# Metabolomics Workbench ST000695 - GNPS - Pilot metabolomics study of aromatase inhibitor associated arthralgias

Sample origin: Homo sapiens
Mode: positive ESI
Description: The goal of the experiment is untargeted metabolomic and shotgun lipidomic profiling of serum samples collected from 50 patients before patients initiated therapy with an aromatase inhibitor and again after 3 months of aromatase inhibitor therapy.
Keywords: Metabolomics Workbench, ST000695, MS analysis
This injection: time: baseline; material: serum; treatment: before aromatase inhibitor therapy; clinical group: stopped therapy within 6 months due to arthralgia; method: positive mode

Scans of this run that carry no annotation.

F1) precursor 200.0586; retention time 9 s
54.9850 61
56.9647 29
71.9481 38
98.9697 999
116.9781 65
139.9931 145
158.0048 22
158.9662 37
158.9874 133
159.0243 78
177.0316 23

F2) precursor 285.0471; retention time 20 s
71.0345 386
73.0298 62
88.0585 289
90.0542 56
105.0831 57
108.9115 26
116.9522 97
143.0547 30
177.0336 662
179.0304 999
267.2092 30

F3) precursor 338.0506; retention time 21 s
71.0381 194
73.0348 47
88.0640 173
90.0605 42
105.0910 34
124.0411 29
141.0668 21
177.0427 933
179.0403 999
194.0709 21
230.0459 29
232.0426 85
283.0472 36
285.0481 155

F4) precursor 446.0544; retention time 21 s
71.0382 45
88.0640 80
90.0630 34
177.0435 644
179.0399 999
181.0382 167
196.0666 67
230.0469 65
232.0427 136
234.0406 52
283.0482 129
285.0474 547
287.0449 346
336.0565 28
338.0511 413
339.0493 32
340.0470 460
342.0469 30
393.0543 59
429.2296 34
444.0515 33
446.0529 48

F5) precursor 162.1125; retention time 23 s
57.0308 166
58.0632 165
59.0707 93
60.0803 554
60.0922 78
61.0281 38
85.0247 653
102.0849 469
103.0350 713
120.9604 999
127.0639 55

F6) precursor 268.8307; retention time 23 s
104.9921 222
112.8956 999
186.9954 249
268.8316 119

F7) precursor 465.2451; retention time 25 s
112.8962 26
120.9708 9
136.9397 227
186.9928 9
202.9687 76
218.9423 144
268.8326 8
284.9741 96
292.8751 26
300.9465 331
332.0546 8
332.8936 9
366.9701 17
367.0448 12
382.9425 9
382.9538 27
382.9745 12
383.0141 32
465.2448 999

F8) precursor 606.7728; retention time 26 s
112.8936 186
114.8946 328
136.9418 576
212.8744 266
234.9194 477
236.9096 121
292.8749 336
308.8471 374
310.8445 768
310.8574 237
312.8476 922
332.8910 529
334.8972 377
336.9072 432
410.7944 159
410.8298 318
414.9148 120
488.8218 174
506.8137 353
508.8049 999
512.8577 133
606.7802 763

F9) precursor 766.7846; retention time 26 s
112.8930 90
136.9432 118
210.8751 73
234.9173 215
292.8759 636
308.8488 291
316.9180 220
316.9315 96
332.8939 171
390.8560 229
414.8971 132
472.8493 334
488.8254 596
496.8960 64
512.8721 98
570.8334 815
586.7706 105
586.8140 344
594.8854 141
610.8636 107
668.8066 430
766.7910 999

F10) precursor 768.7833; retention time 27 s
234.9153 471
292.8731 378
292.8878 258
294.8735 999
294.9341 249
308.8584 277
310.8501 440
316.9261 305
332.9002 323
392.8822 271
392.9138 456
414.9027 361
472.8615 275
474.8569 491
488.8343 374
490.8297 910
512.7864 328
528.8640 333
572.8258 967
588.8017 751
670.8035 619
670.8835 501

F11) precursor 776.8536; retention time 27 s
136.9406 254
218.9427 170
220.9438 190
234.9141 373
236.9138 170
310.8499 182
316.9178 515
318.9154 484
334.8969 206
398.9231 193
400.9204 162
480.9246 374
496.8996 449
498.8988 556
578.9045 226
580.9067 387
594.8900 173
596.8778 670
612.8464 164
678.8406 176
678.8797 213
776.8528 999

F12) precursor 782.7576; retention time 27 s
136.9396 100
210.8718 155
234.9117 230
292.8722 404
308.8500 451
316.9200 283
332.8924 349
390.8477 328
406.8433 108
488.8265 514
504.7806 132
504.8188 229
528.8566 98
586.8026 889
602.7650 131
602.7909 131
684.3851 112
684.7676 108
684.9760 140
733.4202 116
733.9266 130
782.7675 999

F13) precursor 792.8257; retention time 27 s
218.9461 214
234.9137 215
236.9150 141
300.9464 145
316.9195 421
318.9202 305
332.8944 335
334.8936 475
400.9221 223
414.8977 139
416.8939 294
496.8992 412
498.8941 413
512.8683 379
514.8719 514
536.8350 167
596.8564 200
596.8790 496
612.8466 713
694.8495 186
732.7903 217
792.8226 999

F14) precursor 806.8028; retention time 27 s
136.9411 123
176.8772 34
218.9409 69
234.9160 546
316.9206 506
317.0557 25
331.8451 25
332.8943 788
414.8955 367
430.8715 214
512.8724 714
512.9232 42
528.8480 502
610.8557 999
626.8260 604
626.8654 23
708.7936 25
708.8177 37
708.8395 272
757.4596 26
806.8055 885

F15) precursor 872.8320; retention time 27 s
136.9419 118
218.9415 201
234.9154 243
300.9437 143
316.9196 724
332.8955 195
398.9154 195
414.8991 373
480.9179 369
496.8972 625
512.8645 239
512.8907 150
578.8889 119
578.9095 276
594.8785 446
610.8640 98
676.8876 188
692.8423 209
692.8816 165
774.8359 161
774.8638 110
872.8290 999

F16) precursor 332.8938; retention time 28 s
136.9411 999
234.9193 702
332.8962 144

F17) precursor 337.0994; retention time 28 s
96.9275 69
96.9334 9
136.9398 188
136.9685 22
138.9380 408
140.9382 236
172.9024 105
176.8727 116
176.8816 25
178.8706 19
178.8846 19
192.9096 13
194.9097 105
236.9119 184
236.9221 223
238.9122 356
254.9763 30
292.8799 48
292.8992 48
337.1040 999

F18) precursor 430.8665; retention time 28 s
136.9399 704
234.9169 999
332.8951 746

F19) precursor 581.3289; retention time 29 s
136.9389 9
195.1484 51
225.1007 12
234.9126 21
241.0976 40
253.0939 32
283.1097 157
287.0639 15
295.1063 47
297.1231 10
299.1384 9
316.9255 15
385.0031 8
479.1906 9
483.1844 21
520.8538 20
522.2058 22
535.2188 10
537.2477 25
537.2653 17
579.4836 10
581.3320 999

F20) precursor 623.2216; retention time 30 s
136.9364 6
180.9704 5
234.9164 20
316.9503 7
325.0938 139
337.0955 79
345.1575 7
360.9482 14
425.1328 155
426.1337 12
427.0955 18
427.1333 32
463.0799 25
480.9904 11
525.0026 15
563.0605 12
621.2181 14
623.2188 999

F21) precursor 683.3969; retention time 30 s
425.1367 130
426.1349 96
427.1389 195
487.0700 7
623.1743 16
623.2201 8
641.2077 8
641.2399 16
645.2184 12
647.2150 16
683.3940 999

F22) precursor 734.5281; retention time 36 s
101.0931 9
119.0851 18
131.1025 11
145.1230 11
303.2430 9
320.1829 12
320.2157 12
320.2572 339
349.2528 10
387.1822 18
415.2181 70
416.2193 11
432.2326 36
437.1988 39
438.1978 17
453.1686 126
454.1671 148
455.1730 18
456.1683 24
717.5001 29
732.1625 36
734.5264 999

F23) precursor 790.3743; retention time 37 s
105.0692 43
105.0752 30
267.1189 76
387.1823 999
404.2021 402
415.2041 144
432.2282 34
453.1683 57
454.1598 70
790.3711 155

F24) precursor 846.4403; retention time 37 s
119.0858 123
135.0806 40
281.1387 89
295.1172 21
397.2008 22
415.2104 999
432.2373 390
846.4420 142

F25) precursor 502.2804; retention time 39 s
88.0767 180
115.0738 9
119.0871 82
135.0839 14
281.1385 14
415.2097 292
415.2502 25
485.3605 55
500.6582 37
502.2794 999

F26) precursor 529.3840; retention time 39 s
119.0863 182
129.0572 18
133.0861 73
247.0644 50
328.2014 230
415.2214 259
416.2024 65
416.2177 291
453.1773 68
469.1529 430
529.3808 999

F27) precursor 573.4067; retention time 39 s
124.9944 24
185.0095 30
379.0956 28
453.1591 185
513.1780 999
556.3916 43
564.8989 36
573.4052 104

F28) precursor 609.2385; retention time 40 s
116.9678 91
195.0357 999
609.2378 354

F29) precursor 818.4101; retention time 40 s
119.0853 98
135.0803 29
281.1383 44
387.1808 174
404.2067 88
415.2107 999
432.2380 431
818.4133 146

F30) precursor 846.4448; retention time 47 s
119.0855 101
135.0800 28
281.1378 67
415.2096 999
432.2368 315
846.4397 102

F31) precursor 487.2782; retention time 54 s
59.0629 173
119.0866 24
250.9944 15
416.3550 20
423.3222 20
426.9743 20
434.3432 7
434.3667 20
469.3300 62
470.3472 56
470.3732 28
487.2782 999

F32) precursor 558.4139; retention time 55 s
59.0531 11
89.0582 24
100.1113 8
119.0837 13
133.0870 47
175.1328 9
177.1104 18
177.1278 8
191.1303 9
229.0540 7
259.2302 14
364.1295 11
371.2315 12
415.2559 101
462.9828 8
498.1768 14
498.2041 46
541.2584 25
541.3537 11
541.3972 178
549.8877 49
558.4194 999

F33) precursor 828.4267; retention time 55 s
119.0857 156
263.1263 174
281.1343 22
369.1789 25
397.2013 931
414.2281 999
415.2111 282
430.2621 26
432.2361 79
460.2713 238
828.4296 152

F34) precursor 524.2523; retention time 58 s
175.0149 20
331.1308 144
339.0361 24
377.0930 60
387.1935 82
395.1006 221
433.1517 78
451.1638 999
507.2226 72
524.2527 132

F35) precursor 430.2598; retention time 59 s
115.0761 21
119.0859 42
133.0647 999
225.1864 32
235.2114 22
251.1269 740
279.1261 176
370.1532 34
385.1910 38
385.2080 87
395.1950 42
395.3182 42
413.1940 149
413.3144 58
430.2583 659

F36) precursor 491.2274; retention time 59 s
59.0632 170
431.2227 18
491.2343 999

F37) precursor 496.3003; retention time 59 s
83.0874 42
100.1116 155
119.0833 61
177.1063 25
263.1248 60
283.1767 31
375.9389 36
436.1626 65
479.3618 135
496.3043 999

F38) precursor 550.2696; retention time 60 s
105.0711 57
119.0479 7
260.9939 40
337.0145 11
357.2425 46
393.0964 12
429.9370 38
437.1985 13
449.1290 91
449.1483 154
449.1667 39
477.1920 40
494.1977 249
497.3634 41
505.2220 186
505.2553 28
515.3682 28
533.2026 141
550.2705 999

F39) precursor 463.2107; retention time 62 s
59.0627 239
59.0762 31
89.0578 8
119.0844 24
120.0927 23
121.0934 30
133.0732 7
147.0251 7
147.0867 14
195.0364 46
329.1187 11
391.3354 18
418.2101 6
421.1751 12
422.1683 52
422.1866 43
428.2340 12
428.2939 6
433.1849 25
445.3327 19
446.0963 50
463.2087 999

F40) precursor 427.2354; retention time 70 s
59.0632 556
232.9862 27
324.3227 130
367.1830 138
410.2947 273
427.2353 999

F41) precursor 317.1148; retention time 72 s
95.0918 15
98.9756 21
138.1358 6
152.1543 19
164.1475 13
196.9162 44
196.9474 44
236.2443 48
246.2357 25
256.9590 42
256.9707 129
257.0180 8
264.2412 56
274.9764 44
282.2529 112
299.2071 9
300.2630 172
317.1141 999

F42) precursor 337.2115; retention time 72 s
59.0636 999
133.0668 55
159.1151 22
216.9489 34
256.9592 28
272.1146 29
279.0961 114
337.2083 279

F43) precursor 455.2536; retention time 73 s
59.0627 638
337.2354 47
395.0918 25
401.3314 38
455.2521 999

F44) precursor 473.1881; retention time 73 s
59.0633 259
116.9665 159
134.9811 67
195.0349 999
279.0943 35
397.1990 39
420.3593 20
456.3734 59

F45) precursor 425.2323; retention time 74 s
59.0619 80
117.0668 112
119.0842 377
133.0650 999
135.0835 161
149.0275 169
157.0980 130
159.1188 744
187.1116 446
239.1492 134
291.1537 501
291.1679 295
354.2941 195
362.3165 197
379.2296 202
408.1620 279
425.2320 677

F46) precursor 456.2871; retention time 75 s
58.0644 10
59.0626 148
60.0669 9
60.0776 10
95.0898 6
98.0976 36
119.0842 21
120.0874 14
133.0669 7
156.1378 252
251.2016 10
375.3274 25
396.2532 6
397.2107 76
403.2682 19
403.3235 25
421.3318 39
439.3493 20
456.2857 999

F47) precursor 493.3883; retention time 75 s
59.0624 140
95.0842 89
195.0347 318
195.0483 254
251.0450 288
304.1136 159
308.1304 120
364.1717 999
420.2302 606
420.2514 187
457.3896 97
475.3774 298
476.2958 845
476.3152 688

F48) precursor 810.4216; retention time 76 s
119.0859 24
207.0976 29
263.1277 69
397.1988 999
616.1776 308
793.5341 53
810.4156 48

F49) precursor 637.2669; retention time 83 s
59.0627 125
116.9691 94
195.0360 999
520.3311 166
540.2938 42
577.2241 121
577.2676 219
577.3416 44

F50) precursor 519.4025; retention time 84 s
184.0703 155
195.0321 574
279.2324 255
325.2762 275
501.3891 512
501.4027 171
519.4030 999

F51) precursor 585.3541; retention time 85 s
59.0638 52
113.0932 33
171.1480 28
195.0344 39
299.1366 191
372.0619 16
373.0460 5
373.0624 5
464.2223 12
522.4180 18
525.2356 18
525.2779 31
526.2534 31
527.2996 12
540.4476 12
550.4315 31
585.3488 999

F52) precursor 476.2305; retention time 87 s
195.0678 21
223.0421 37
255.0656 71
319.0414 26
419.0820 252
431.1763 999
435.1140 511
435.1525 21
441.3172 124
476.2294 461

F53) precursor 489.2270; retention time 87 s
59.0624 420
119.0822 52
133.0704 44
134.0629 33
177.1301 95
231.0967 43
249.1114 45
249.1208 15
250.1110 45
250.1236 45
416.2160 116
489.2246 999

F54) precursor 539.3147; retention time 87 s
71.0884 46
104.1042 42
223.1644 102
337.2697 50
345.2698 25
468.3905 89
479.1854 180
486.4232 91
502.3240 92
503.3992 31
503.4245 31
504.4146 215
521.4091 712
521.4457 94
522.4238 304
539.3101 999

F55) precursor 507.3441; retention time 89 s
69.0419 11
105.0704 53
184.0757 24
195.0367 94
249.1137 31
250.1085 7
267.1590 11
278.9609 58
285.1715 67
327.1880 47
370.1764 46
387.2162 17
447.1577 28
447.1794 9
490.2222 152
490.2377 213
507.3447 999

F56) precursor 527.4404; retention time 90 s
59.0631 265
86.0979 8
95.0896 8
104.1120 17
113.0973 35
133.0821 16
145.1027 10
155.0190 14
219.1801 24
327.2082 35
328.2025 40
386.2845 47
416.0400 17
430.2887 17
443.1253 12
467.1245 18
467.1953 24
468.2660 18
502.3349 12
509.2820 37
510.3824 31
527.4417 999

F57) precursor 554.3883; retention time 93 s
184.0731 471
478.3263 41
483.3894 20
496.3385 999
519.4037 65
537.4077 43
554.3933 146

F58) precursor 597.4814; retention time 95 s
59.0635 113
117.0113 21
195.0333 87
219.1771 103
334.1787 43
479.2604 43
483.7385 17
498.3431 35
535.2880 113
535.3151 99
537.2467 18
537.2729 18
537.3007 27
537.3253 18
537.3547 18
553.3041 28
561.4107 28
580.1583 83
580.1794 19
580.1935 48
580.3358 48
597.4794 999

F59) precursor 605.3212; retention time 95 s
59.0623 72
59.0731 11
119.0860 7
184.0725 12
195.0341 15
217.0228 43
317.1806 30
371.2559 6
411.0240 20
411.0590 12
425.1576 25
529.3578 21
546.3567 24
547.3586 190
547.3886 11
605.3206 999

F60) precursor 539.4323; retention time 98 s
59.0639 47
111.1162 28
133.1049 31
177.1258 28
345.1740 32
347.2906 46
372.3036 48
379.2796 71
391.3570 99
419.3577 27
457.3942 45
467.3788 83
468.3936 75
485.4047 68
486.3908 32
486.4066 85
497.0872 86
503.4125 469
504.4123 323
521.4177 999
522.4186 202
539.4276 472

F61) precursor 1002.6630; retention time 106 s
104.1060 15
459.2589 68
478.3151 12
496.3340 128
496.3622 19
497.3457 35
498.3426 30
518.3237 237
519.3239 24
520.3320 24
522.3569 61
523.3723 12
528.3645 18
534.2988 331
535.2823 12
544.3311 25
560.3159 25
588.2384 19
748.3081 22
991.6708 65
1002.6599 999

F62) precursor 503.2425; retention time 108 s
59.0643 61
59.0761 18
119.0870 106
383.1794 60
406.3503 108
503.2484 999

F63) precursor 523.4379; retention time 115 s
59.0631 39
86.0977 43
104.1076 236
105.1108 60
124.9997 54
184.0737 999
185.0768 282
258.1124 26
340.2929 53
505.3478 480
521.6802 28
